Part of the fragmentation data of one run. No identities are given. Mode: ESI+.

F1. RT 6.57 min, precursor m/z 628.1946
Top (70-100%): m/z 355.0611
High (30-70%): m/z 356.0614	299.0500	284.9977	223.0470
Mid (10-30%): m/z 371.0947	360.0212	359.0213	357.0595	300.0508	285.9975	281.0390	266.9859	225.0266	224.0470
Low (0-10%): m/z 429.0821	372.0932	301.0462	297.0700	286.9944	167.0340	149.0209

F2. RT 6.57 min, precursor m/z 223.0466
Top (70-100%): m/z 208.9940
High (30-70%): m/z 207.0142	190.9814
Mid (10-30%): m/z 209.9939	169.0127
Low (0-10%): m/z 210.9894	208.0153	196.9580	192.9778	191.9816	151.0019	132.9900	73.0121

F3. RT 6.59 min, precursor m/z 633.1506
Top (70-100%): m/z 633.1500
Low (0-10%): m/z 431.0820	373.0926	361.0149	358.0597	357.0591	356.0614	355.0625	301.0490	300.0534	299.0514	286.9946	285.9962	284.9978	283.0403	227.0246	226.0277	225.0393	224.0497	223.0475	167.0331	73.0131

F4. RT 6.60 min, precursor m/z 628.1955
Top (70-100%): m/z 355.0610
High (30-70%): m/z 359.0193	356.0618	299.0504	284.9981	223.0462
Mid (10-30%): m/z 371.0935	357.0583	300.0510	285.9987	281.0386	225.0258	224.0465	149.0211
Low (0-10%): m/z 429.0847	373.0795	372.0947	360.0197	341.0081	301.0490	266.9857	167.0342

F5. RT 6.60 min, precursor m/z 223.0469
Top (70-100%): m/z 208.9936	207.0142
High (30-70%): m/z 190.9817
Mid (10-30%): m/z 208.0160
Low (0-10%): m/z 210.9913	210.9688	209.9947	196.9564	192.9749	191.9814	180.9557	169.0158	155.9513	150.9981	118.9712	96.9082

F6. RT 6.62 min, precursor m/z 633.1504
Top (70-100%): m/z 633.1497
Low (0-10%): m/z 431.0851	373.0917	361.0151	358.0583	357.0595	356.0591	355.0604	301.0460	300.0505	299.0527	286.9922	285.9955	284.9961	268.9794	227.0235	226.0291	225.0414	225.0309	224.0483	223.0471	73.0137

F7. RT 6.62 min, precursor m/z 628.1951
Top (70-100%): m/z 355.0615
High (30-70%): m/z 359.0223	356.0634	299.0519	284.9966	223.0471
Mid (10-30%): m/z 625.0385	371.0939	357.0587	341.0124	300.0498	266.9885	225.0269	224.0477	167.0339	149.0209
Low (0-10%): m/z 360.0209	301.0462	285.9984	281.0383	268.9737	207.0154

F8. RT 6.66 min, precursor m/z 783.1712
Top (70-100%): m/z 783.1699
Mid (10-30%): m/z 184.0513
Low (0-10%): m/z 781.5071	781.1985	355.0630	194.9818

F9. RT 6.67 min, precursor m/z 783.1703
Top (70-100%): m/z 783.1696
Mid (10-30%): m/z 184.0522
Low (0-10%): m/z 781.2012	593.5502	194.9864	86.0651

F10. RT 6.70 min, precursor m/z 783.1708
Top (70-100%): m/z 783.1703
Mid (10-30%): m/z 184.0531
Low (0-10%): m/z 781.4768	781.2015	357.0533	356.0505	355.0554	281.0312	207.9812	194.9829

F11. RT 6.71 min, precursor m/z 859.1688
Top (70-100%): m/z 859.1681
Low (0-10%): m/z 857.1983	283.0049

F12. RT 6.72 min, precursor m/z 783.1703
Top (70-100%): m/z 783.1708
Mid (10-30%): m/z 194.9819	184.0525
Low (0-10%): m/z 781.4940	781.1993	780.6580	780.6274

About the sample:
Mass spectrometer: impact HD
Preparation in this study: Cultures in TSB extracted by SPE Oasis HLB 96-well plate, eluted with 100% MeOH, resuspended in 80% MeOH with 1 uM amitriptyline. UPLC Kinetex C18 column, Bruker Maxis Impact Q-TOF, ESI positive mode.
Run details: run type: pooled QC
Study: Human Skin Microbiome Isolates
MassIVE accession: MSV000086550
